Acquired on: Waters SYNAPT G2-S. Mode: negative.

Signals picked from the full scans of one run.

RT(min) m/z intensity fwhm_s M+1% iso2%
4.50 273.171 2.0e3 6 17 -
4.50 425.145 1.1e3 6 27 -
4.50 337.127 9.2e2 5 - -
4.50 237.124 8.0e2 5 - -
4.50 373.149 6.5e2 9 - -
4.50 522.201 5.3e2 13 49 -
4.50 150.056 5.2e2 4 - -
4.50 345.157 4.0e2 14 - -
4.50 539.131 2.7e2 4 - -
4.50 288.127 2.6e2 5 - -
4.50 445.207 2.5e2 22 - -
4.50 377.181 2.2e2 7 - -
4.51 243.124 2.4e3 10 17 -
4.51 321.011 2.1e3 14 20 13
4.51 155.107 1.1e3 5 - -
4.51 427.196 8.1e2 6 26 -
4.51 627.287 6.8e2 4 - -
4.51 326.113 5.1e2 5 - -
4.51 265.106 4.3e2 5 - -
4.51 469.111 4.0e2 4 - -
4.51 244.998 3.9e2 7 - -
4.51 429.175 3.6e2 14 - -
4.51 374.169 3.5e2 5 - -
4.51 466.100 3.3e2 6 - -
4.51 322.013 3.3e2 23 - -
4.51 509.198 2.9e2 4 - -
4.51 428.170 2.6e2 11 - -
4.51 226.031 2.4e2 30 - -
4.51 577.122 2.3e2 12 - -
4.53 387.166 3.1e3 7 18 -
4.53 575.274 2.1e3 4 - -
4.53 398.113 2.1e3 4 - -
4.53 368.080 1.7e3 4 - -
4.53 716.293 1.2e3 4 - -
4.53 206.154 7.4e2 4 - -
4.53 738.273 6.9e2 4 - -
4.53 637.141 5.8e2 15 - -
4.53 413.079 4.1e2 6 - -
4.53 349.167 3.2e2 16 - -
4.53 333.192 2.4e2 26 - -
4.55 198.113 2.6e3 5 - -
4.55 551.270 1.2e3 4 25 -
4.55 403.161 1.2e3 7 - -
4.55 433.114 9.7e2 7 19 -
4.55 373.186 6.7e2 5 - -
4.55 378.155 6.6e2 5 26 -
4.55 509.224 3.6e2 3 - -
4.55 403.196 3.0e2 7 - -
4.55 107.050 3.0e2 16 - -
4.55 206.028 2.8e2 7 - -
4.55 568.110 2.1e2 24 - -
4.56 383.171 3.3e3 5 20 -
4.56 431.192 1.7e3 6 37 -
4.56 171.102 1.5e3 5 - -
4.56 267.123 1.1e3 5 - -
4.56 455.275 1.0e3 5 - -
4.56 319.139 8.8e2 6 - -
4.56 346.132 7.9e2 21 - -
4.56 373.184 3.6e2 7 - -
4.56 299.021 3.3e2 7 - -
4.56 417.213 3.0e2 16 - -
4.56 349.160 2.6e2 11 - -
4.56 301.058 2.2e2 8 - -
4.58 435.223 3.6e3 5 17 -
4.58 142.123 3.4e3 5 - -
4.58 473.073 2.1e3 6 24 -
4.58 329.066 1.4e3 5 15 -
4.58 457.186 1.2e3 4 26 -
4.58 286.039 9.0e2 5 - -
4.58 297.041 8.8e2 6 - -
4.58 231.123 7.5e2 11 - -
4.58 380.175 7.3e2 20 21 -
4.58 427.153 3.6e2 6 - -
4.58 442.119 3.3e2 5 - -
4.58 244.071 3.0e2 5 - -
4.58 593.153 2.9e2 11 - -
4.58 116.928 2.8e2 18 - -
4.58 239.129 2.5e2 7 - -
4.58 183.103 2.4e2 10 - -
4.58 682.176 2.4e2 4 - -
4.61 254.101 3.5e3 6 15 -
4.61 505.099 2.8e3 6 24 -
4.61 316.071 1.8e3 7 18 -
4.61 295.130 6.8e2 5 - -
4.61 242.140 6.1e2 7 - -
4.61 313.165 3.2e2 17 - -
4.61 121.029 2.6e2 23 - -
4.61 404.167 2.6e2 10 - -
4.63 395.165 3.2e3 5 - -
4.63 465.198 7.6e2 5 - -
4.63 201.113 5.7e2 12 - -
4.63 461.205 5.5e2 5 - -
4.63 379.145 3.7e2 5 - -
4.63 405.211 3.4e2 5 - -
4.63 359.172 3.1e2 7 - -
4.63 598.121 2.6e2 23 - -
4.63 397.152 2.2e2 18 - -
4.64 254.140 1.8e3 6 20 -
4.64 433.207 1.8e3 3 23 -
4.64 285.171 1.2e3 4 - -
